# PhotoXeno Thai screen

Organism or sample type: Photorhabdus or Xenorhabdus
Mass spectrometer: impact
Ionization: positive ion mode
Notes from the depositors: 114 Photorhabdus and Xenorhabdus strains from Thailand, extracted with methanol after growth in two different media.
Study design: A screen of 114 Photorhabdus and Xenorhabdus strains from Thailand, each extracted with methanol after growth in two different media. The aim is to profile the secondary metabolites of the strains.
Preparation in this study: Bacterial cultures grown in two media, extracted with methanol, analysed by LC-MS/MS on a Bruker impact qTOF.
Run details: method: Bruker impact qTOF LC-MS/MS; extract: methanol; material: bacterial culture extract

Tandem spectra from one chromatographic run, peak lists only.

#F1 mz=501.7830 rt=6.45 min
strong (>30%): 185.165 213.160 229.154 383.229
medium (5-30%): 116.070 120.081 136.076 147.075 155.082 171.150 183.152 186.169 217.133 230.158 244.130 245.128 263.137 286.177 326.207 376.223 384.231 399.203 497.799 501.785
weak (<5%): 214.163 388.186 395.709 396.212

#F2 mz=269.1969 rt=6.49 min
strong (>30%): 105.068 116.048 120.080 144.044 160.021 163.088 164.107 191.117 193.135 240.160
medium (5-30%): 96.079 100.074 104.077 121.083 122.097 128.067 130.064 132.082 136.075 143.057 150.091 156.081 165.103 199.121 213.137 219.152 224.145 239.155

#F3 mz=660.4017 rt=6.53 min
strong (>30%): 194.128 211.144 222.124 335.208
medium (5-30%): 110.070 116.070 120.080 183.149 223.127 229.155 244.129 245.114 267.134 324.228 326.207 327.210 336.211 432.260 439.291 545.345 660.408
weak (<5%): 155.081 195.132 212.146 230.114 381.179 440.294 546.345

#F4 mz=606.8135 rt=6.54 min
strong (>30%): 230.114
medium (5-30%): 136.076 184.133 231.117 331.201 337.223 347.197 365.218
weak (<5%): 155.082 183.150 213.087 213.124 217.133 229.155 245.128 252.136 303.206 326.208 332.206 338.226 341.181 343.198 344.182 366.222 375.191 381.180 399.202 575.322

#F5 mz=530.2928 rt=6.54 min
strong (>30%): 229.155 248.126
medium (5-30%): 116.070 120.080 124.111 155.083 230.115 230.159 238.123 245.115 249.130 266.116 271.179 305.126 308.148 527.323
weak (<5%): 110.070 115.085 127.087 129.101 154.157 166.086 174.128 194.118 196.132 215.140 225.157 232.132

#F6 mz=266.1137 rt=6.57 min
strong (>30%): 185.107 225.139 226.147 237.138
medium (5-30%): 117.069 120.080 121.082 126.127 130.064 135.091 144.081 148.101 149.106 168.080 176.131 177.138 182.094 186.127 191.119 191.154 195.093 209.107 211.122 227.152 238.145
weak (<5%): 103.054 145.084 193.133

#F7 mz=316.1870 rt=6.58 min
strong (>30%): 107.049 120.080 269.202
medium (5-30%): 121.084 135.091 168.140 178.146 186.127 196.133 230.115 270.206 298.181
weak (<5%): 103.052 108.081 124.075 130.065 136.075 136.095 144.043 164.072 170.098 180.102 191.118 194.116 206.140 225.136 254.188 278.088

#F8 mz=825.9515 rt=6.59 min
strong (>30%): 344.182 725.417
medium (5-30%): 196.133 197.127 215.139 227.103 229.118 229.154 230.114 244.129 245.130 326.206 331.161 345.185 395.263 415.217 455.265 583.326 584.324 626.351 707.407 708.408 726.417 727.421 821.416 822.414
weak (<5%): 213.124 725.471

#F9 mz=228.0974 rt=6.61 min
strong (>30%): 129.069 152.070 172.112 194.118
medium (5-30%): 96.080 115.053 122.059 123.067 124.075 128.062 130.066 138.127 142.077 144.080 151.062 153.072 155.085 157.064 170.096 173.115 195.121 200.107
weak (<5%): 103.054 117.069 141.069 156.081 157.090 168.138

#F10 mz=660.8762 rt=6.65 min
strong (>30%): 227.103 229.155 230.113 245.114 326.207 344.182
medium (5-30%): 116.070 120.081 136.076 174.054 213.122 215.137 229.119 230.160 244.130 261.124 287.175 296.198 327.210 345.182 376.189 395.264 406.213 583.326 656.364 657.370 658.369 659.364

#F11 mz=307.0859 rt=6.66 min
strong (>30%): 182.084 183.090
medium (5-30%): 120.078 125.005 126.010 130.064 136.074 136.975 144.042 155.074 162.036 168.140 180.103 181.076 191.154 228.103 259.181 303.185 305.163
weak (<5%): 110.071 121.082 128.048 140.143 144.079 182.124 184.095 196.129 259.087

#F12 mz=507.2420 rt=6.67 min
strong (>30%): 227.118 250.142 255.113 282.110
medium (5-30%): 110.071 116.070 120.081 130.064 196.135 229.155 248.125 256.115 283.110
weak (<5%): 129.101 132.081 144.045 147.075 174.056 183.150 215.138 228.105 228.121 232.133 244.130 249.127 251.145 284.115 380.161

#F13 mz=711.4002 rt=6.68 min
strong (>30%): 229.155 245.113 326.207 360.192
medium (5-30%): 116.069 136.074 169.133 183.149 196.134 211.144 213.121 215.139 230.112 230.158 244.130 263.138 327.210 341.184 342.182 344.182 358.168 361.194 383.230 385.188 485.233 583.328 607.343 709.409

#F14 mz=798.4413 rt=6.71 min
strong (>30%): 754.458 798.447
medium (5-30%): 183.149 225.171 229.155 265.166 481.292 755.461
weak (<5%): 112.086 138.127 152.081 168.138 180.076 195.149 196.133 217.133 223.144 230.115 230.157 244.128 245.128 311.197 326.183 362.218 482.294 509.288 641.375 756.461

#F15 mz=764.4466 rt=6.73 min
strong (>30%): 244.129
medium (5-30%): 140.143 147.076 169.133 197.128 229.155 245.131 253.228 281.222 325.213 326.209 378.275 440.250 477.343
weak (<5%): 154.158 183.149 184.133 196.132 211.144 212.103 254.230 282.226 297.217 422.266 441.253 478.346 521.332 720.463

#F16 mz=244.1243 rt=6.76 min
strong (>30%): 98.059 103.054 120.081 144.045 154.073 156.077 228.104 229.106
medium (5-30%): 105.067 115.054 118.064 128.067 135.089 141.068 143.071 144.058 144.082 165.070 167.074 171.081 172.114 180.076 184.114 185.112 190.064 201.065 204.080 210.095

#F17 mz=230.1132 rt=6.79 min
strong (>30%): 115.053 117.069 129.069 146.096 167.086 168.138 184.112 196.133 212.107
medium (5-30%): 107.073 112.075 120.080 128.062 131.085 132.081 141.069 143.083 147.104 152.062 156.080 165.070 172.112 175.123 185.097 190.147 191.154 202.122 228.101

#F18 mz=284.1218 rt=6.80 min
strong (>30%): 112.074 168.138 191.085 192.093 202.108 220.089
medium (5-30%): 98.096 100.074 105.031 115.053 123.091 126.090 130.085 132.079 190.076 193.095 202.077 203.084 204.091 205.101 206.105 210.126 219.080 221.092 225.138 226.146 235.111 282.198

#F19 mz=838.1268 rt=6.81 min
strong (>30%): 245.113
medium (5-30%): 246.117 583.323 584.327 653.360 654.364 827.426 838.134
weak (<5%): 101.070 340.162 342.182 373.171 453.246 455.265 545.797 611.346 635.350 638.349 645.857 828.427

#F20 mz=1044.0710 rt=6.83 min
strong (>30%): 245.113
medium (5-30%): 246.117 373.171 583.324 827.425 828.427
weak (<5%): 148.060 342.180 355.161 356.147 455.266 472.293 584.326 829.434 926.492 1044.072

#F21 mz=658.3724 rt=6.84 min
strong (>30%): 245.113
medium (5-30%): 230.115 246.116 342.182 414.219 424.748 455.265 474.283 523.816 524.317 573.354 573.852 583.325 584.327 658.379
weak (<5%): 101.070 211.145 215.139 229.157 244.128 284.124 326.207 344.183 414.721 415.742 474.778 574.349 656.389

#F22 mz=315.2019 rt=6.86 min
strong (>30%): 269.201
medium (5-30%): 105.069 108.080 118.065 120.079 128.070 129.069 130.065 135.090 136.100 136.111 144.043 154.064 156.048 156.080 162.037 183.094 190.032 197.071 202.120 209.107 225.102 253.098 267.184 270.205 293.161 294.167
weak (<5%): 164.106

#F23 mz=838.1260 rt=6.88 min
strong (>30%): 245.113
medium (5-30%): 246.117 583.324 653.360 654.362 827.425 838.134
weak (<5%): 229.154 230.114 342.182 373.172 453.244 455.266 473.281 545.798 584.325 635.352 638.350 645.859 828.426

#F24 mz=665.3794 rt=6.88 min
strong (>30%): 229.154 326.207
medium (5-30%): 268.202 327.211
weak (<5%): 155.117 199.107 230.115 230.157 244.129 296.196 312.191 328.214 340.187

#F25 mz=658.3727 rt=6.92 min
strong (>30%): 174.056 229.154 230.115 245.113
medium (5-30%): 116.070 173.072 199.143 213.125 215.138 217.119 244.130 246.117 326.207 383.231 414.218 414.723 455.270 474.285 474.746 475.248 523.819 524.318 573.351 573.811 574.318 574.356 574.817 583.325

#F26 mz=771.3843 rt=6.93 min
strong (>30%): 196.135 229.154 230.113 245.114 326.208
medium (5-30%): 110.071 116.070 120.079 168.138 183.149 198.149 211.144 211.180 217.132 227.105 239.175 244.130 246.116 251.148 263.140 327.190 331.164 333.192 344.185 428.213 440.277 489.233 539.339

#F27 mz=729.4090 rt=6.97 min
strong (>30%): 200.140 228.134 344.182 583.324
medium (5-30%): 118.085 199.107 227.103 313.190 342.181 345.185 405.214 455.263 463.754 464.254 467.275 467.775 516.808 517.309 531.302 580.837 581.339 584.328 630.373 630.873 631.375 729.414
weak (<5%): 229.153 552.376

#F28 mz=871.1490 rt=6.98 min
strong (>30%): 344.181
medium (5-30%): 227.103 345.184 453.244 583.323 584.326 638.349 653.361 654.364 871.155
weak (<5%): 199.108 340.162 342.181 346.188 455.264 463.753 464.255 472.240 545.798 585.326 635.350 636.339 645.855 646.356 655.366 842.984 843.483 843.984

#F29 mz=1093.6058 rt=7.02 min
strong (>30%): 344.182
medium (5-30%): 227.103 345.185 472.241 583.324 926.489 927.493
weak (<5%): 199.108 229.119 247.130 326.207 342.181 346.188 454.230 455.264 473.242 584.327 585.324 928.496 1093.609

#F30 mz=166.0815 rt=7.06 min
strong (>30%): 98.060 99.067 103.053 120.080 128.061
medium (5-30%): 96.081 104.046 105.044 108.080 111.066 114.090 115.054 116.063 118.053 119.071 121.080 124.075 126.044 128.106 129.068 136.112 141.068 142.062 143.085 154.068 155.063 163.084 164.115
